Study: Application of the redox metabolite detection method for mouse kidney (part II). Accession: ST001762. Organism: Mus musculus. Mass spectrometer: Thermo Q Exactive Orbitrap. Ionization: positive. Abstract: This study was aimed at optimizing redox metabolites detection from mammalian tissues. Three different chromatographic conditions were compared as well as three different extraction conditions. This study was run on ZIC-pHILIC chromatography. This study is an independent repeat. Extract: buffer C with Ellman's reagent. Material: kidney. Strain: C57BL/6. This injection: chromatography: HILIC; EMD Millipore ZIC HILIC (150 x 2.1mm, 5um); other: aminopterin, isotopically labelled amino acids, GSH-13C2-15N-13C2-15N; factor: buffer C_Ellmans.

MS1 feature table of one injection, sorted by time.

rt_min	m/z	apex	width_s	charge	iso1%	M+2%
7.08	203.184	7.3e4	60	-	-	-
7.08	73.065	7.0e4	49	-	-	-
7.08	684.203	6.8e4	49	-	-	-
7.08	129.102	6.7e4	15	-	-	-
7.10	170.085	6.9e5	19	-	-	-
7.10	288.203	5.0e5	31	-	-	-
7.10	216.123	3.2e5	39	-	-	-
7.10	332.170	2.9e5	18	1	18	-
7.10	223.049	8.0e4	21	-	-	-
7.10	307.140	7.5e4	15	-	-	-
7.13	170.102	3.7e5	21	-	-	-
7.13	321.123	3.3e5	22	-	-	-
7.13	449.032	3.0e5	22	-	-	-
7.13	352.973	2.4e5	18	-	-	-
7.13	118.091	1.4e5	19	-	-	-
7.13	320.116	9.4e4	15	-	-	-
7.13	371.102	8.4e4	42	-	-	-
7.13	394.941	7.6e4	10	-	-	-
7.13	270.217	6.6e4	12	-	-	-
7.13	615.185	6.5e4	45	-	-	-
7.13	464.144	6.5e4	18	-	-	-
7.13	322.295	6.1e4	13	-	-	-
7.15	176.092	9.8e5	18	-	-	-
7.15	170.086	7.8e5	18	-	-	-
7.15	322.055	4.2e5	22	-	-	-
7.15	260.197	2.1e5	28	-	-	-
7.15	182.190	1.8e5	42	-	-	-
7.15	170.080	1.5e5	18	-	-	-
7.15	372.959	1.3e5	16	-	-	-
7.15	287.160	8.2e4	15	-	-	-
7.15	186.160	6.6e4	56	-	-	-
7.18	217.155	5.2e5	18	-	-	-
7.18	266.076	2.9e5	18	-	-	-
7.18	205.101	8.7e4	13	-	-	-
7.18	299.160	8.3e4	30	-	-	-
7.20	227.114	5.7e5	19	1	11	-
7.20	147.076	2.2e5	18	-	-	-
7.20	368.192	1.5e5	16	-	-	-
7.20	160.120	8.2e4	39	-	-	-
7.20	325.124	8.0e4	9	-	-	-
7.20	277.103	7.4e4	15	-	-	-
7.20	371.316	7.4e4	30	-	-	-
7.23	263.076	4.4e5	25	1	14	-
7.23	280.121	2.2e5	19	-	-	-
7.23	260.124	1.0e5	15	-	-	-
7.25	266.113	2.3e5	16	-	-	-
7.25	351.981	1.7e5	19	-	-	-
7.25	308.134	9.5e4	27	-	-	-
7.25	147.047	8.9e4	10	-	-	-
7.25	303.155	8.8e4	27	-	-	-
7.25	164.074	8.2e4	12	-	-	-
7.25	245.066	7.9e4	15	-	-	-
7.25	218.158	7.8e4	7	-	-	-
7.25	450.036	6.4e4	6	-	-	-
7.25	232.093	6.3e4	10	-	-	-
7.28	808.147	9.8e5	18	1	29	9
7.28	439.102	9.4e5	16	1	19	-
7.28	457.112	7.1e5	16	1	19	-
7.28	348.070	6.7e5	19	-	-	-
7.28	166.072	5.3e5	33	-	-	-
7.28	116.066	2.4e5	7	-	-	-
7.28	830.129	2.3e5	19	1	38	-
7.28	87.351	2.1e5	16	-	-	-
7.28	907.116	2.0e5	15	1	34	-
7.28	314.161	1.7e5	24	-	-	-
7.28	87.350	1.4e5	16	-	-	-
7.28	384.188	1.4e5	25	-	-	-
7.28	128.953	1.2e5	79	-	-	-
7.28	139.018	9.8e4	24	-	-	-
7.28	287.124	8.6e4	9	-	-	-
7.28	479.094	8.5e4	15	-	-	-
7.28	384.152	7.9e4	16	-	-	-
7.28	177.091	6.8e4	24	-	-	-
7.28	317.171	6.4e4	16	-	-	-
7.30	187.108	3.7e5	18	-	-	-
7.30	310.176	1.8e5	25	-	-	-
7.30	262.103	1.4e5	16	-	-	-
7.30	175.126	1.2e5	36	-	-	-
7.30	379.153	1.1e5	15	-	-	-
7.30	443.071	1.0e5	12	-	-	-
7.30	376.153	9.0e4	12	-	-	-
7.30	246.001	7.7e4	28	-	-	-
7.33	253.103	2.7e5	36	-	-	-
7.33	303.082	1.1e5	18	-	-	-
7.33	398.166	1.0e5	21	-	-	-
7.33	208.060	1.0e5	19	-	-	-
7.33	389.203	8.3e4	10	-	-	-
7.33	187.071	7.4e4	10	-	-	-
7.35	240.109	6.7e5	22	-	-	-
7.35	258.110	1.4e5	16	-	-	-
7.35	116.077	9.1e4	13	-	-	-
7.35	270.145	6.9e4	12	-	-	-
7.35	98.984	6.7e4	18	-	-	-
7.38	116.074	3.4e5	16	-	-	-
7.38	242.125	2.1e5	19	-	-	-
7.38	219.098	1.4e5	18	-	-	-
7.38	116.103	1.0e5	10	-	-	-
7.38	116.053	1.0e5	24	-	-	-
7.38	349.074	8.8e4	13	-	-	-
7.38	245.113	8.8e4	22	-	-	-
7.38	194.048	7.6e4	16	-	-	-
7.40	171.113	7.8e5	123	-	-	-
7.40	225.072	6.9e5	25	-	-	-
7.40	206.045	5.8e5	19	1	17	59
7.40	257.124	4.9e5	33	1	13	-
7.40	416.146	3.8e5	16	1	24	-
7.40	273.108	2.6e5	27	-	-	-
7.40	327.158	1.9e5	21	-	-	-
7.40	337.160	1.7e5	19	-	-	-
7.40	235.169	1.2e5	86	-	-	-
7.40	144.029	1.0e5	22	-	-	-
7.40	308.091	9.6e4	24	-	-	-
7.40	388.154	9.4e4	19	-	-	-
7.40	307.114	8.5e4	16	-	-	-
7.40	305.154	8.4e4	13	-	-	-
7.40	432.120	6.2e4	9	-	-	-
7.42	225.087	5.7e5	21	-	-	-
7.42	138.055	3.5e5	31	-	-	-
7.42	190.035	3.3e5	30	-	-	-
7.42	121.081	3.1e5	19	-	-	-
7.42	194.085	3.0e5	101	-	-	-
7.42	206.102	2.5e5	16	-	-	-
7.42	115.123	2.0e5	67	-	-	-
7.42	277.175	1.7e5	24	-	-	-
7.42	326.132	1.7e5	16	-	-	-
7.42	192.138	1.4e5	95	-	-	-
7.42	867.191	9.8e4	12	-	-	-
7.42	354.202	9.5e4	21	-	-	-
7.42	273.144	9.0e4	21	-	-	-
7.42	748.230	8.8e4	16	-	-	-
7.42	390.224	7.9e4	13	-	-	-
7.42	82.014	7.7e4	45	-	-	-
7.42	233.175	6.8e4	36	-	-	-
7.42	671.146	6.6e4	7	-	-	-
7.45	578.064	7.2e5	13	1	26	-
7.45	155.043	5.5e5	18	-	-	-
7.45	230.027	3.8e5	43	-	-	-
7.45	90.091	3.4e5	24	-	-	-
7.45	731.241	2.7e5	19	1	52	-
7.45	291.105	2.5e5	15	-	-	-
7.45	178.119	2.2e5	15	-	-	-
7.45	75.076	1.8e5	18	-	-	-
7.45	203.139	1.4e5	16	-	-	-
7.45	214.180	1.2e5	80	-	-	-
7.45	182.073	1.1e5	13	-	-	-
7.45	241.129	1.1e5	24	-	-	-
7.45	152.071	1.1e5	19	-	-	-
7.45	226.045	1.1e5	18	-	-	-
7.45	463.147	9.8e4	91	-	-	-
7.45	159.065	9.3e4	13	-	-	-
7.45	464.144	7.3e4	15	-	-	-
7.45	319.107	6.7e4	18	-	-	-
7.45	622.027	6.6e4	7	-	-	-
7.47	304.150	5.2e5	19	-	-	-
7.47	116.105	1.5e5	9	-	-	-
7.47	600.047	1.4e5	13	-	-	-
7.47	797.251	1.3e5	18	-	-	-
7.47	458.103	9.9e4	10	-	-	-
7.47	318.166	9.0e4	22	-	-	-
7.47	71.069	8.4e4	12	-	-	-
7.47	221.113	6.4e4	15	-	-	-
7.50	285.083	7.7e5	19	1	11	-
7.50	588.111	4.2e5	13	1	33	-
7.50	90.055	4.0e5	15	-	-	-
7.50	147.044	3.0e5	19	-	-	-
7.50	330.141	3.0e5	21	-	-	-
7.50	400.146	2.2e5	13	-	-	-
7.50	277.199	2.0e5	129	-	-	-
7.50	276.126	1.8e5	15	-	-	-
7.50	323.039	1.6e5	16	-	-	-
7.50	328.198	1.1e5	19	-	-	-
7.50	116.038	1.0e5	6	-	-	-
7.50	215.139	8.2e4	16	-	-	-
7.50	305.171	6.6e4	13	-	-	-
7.50	297.144	6.6e4	22	-	-	-
7.52	123.044	6.3e5	21	-	-	-
7.52	236.014	5.1e5	24	-	-	-
7.52	175.058	3.7e5	18	-	-	-
7.52	119.049	3.1e5	19	-	-	-
7.52	174.085	2.4e5	19	-	-	-
7.52	491.090	2.2e5	18	-	-	-
7.52	293.135	1.9e5	21	-	-	-
7.52	466.157	1.5e5	15	-	-	-
7.52	273.217	1.1e5	13	-	-	-
7.52	157.122	1.0e5	86	-	-	-
7.52	790.336	8.4e4	18	-	-	-
7.52	601.140	8.3e4	9	-	-	-
7.52	252.997	7.7e4	31	-	-	-
7.52	156.102	7.4e4	34	-	-	-
7.52	758.222	7.2e4	13	-	-	-
7.52	164.055	7.0e4	18	-	-	-
7.52	167.107	6.4e4	36	-	-	-
7.55	153.041	4.4e5	21	-	-	-
7.55	211.105	3.6e5	16	-	-	-
7.55	145.099	2.4e5	21	-	-	-
7.55	183.078	1.4e5	27	-	-	-
7.55	227.079	9.6e4	12	-	-	-
7.55	345.177	8.7e4	19	-	-	-
7.55	121.065	8.3e4	39	-	-	-
7.57	241.154	5.3e5	21	-	-	-
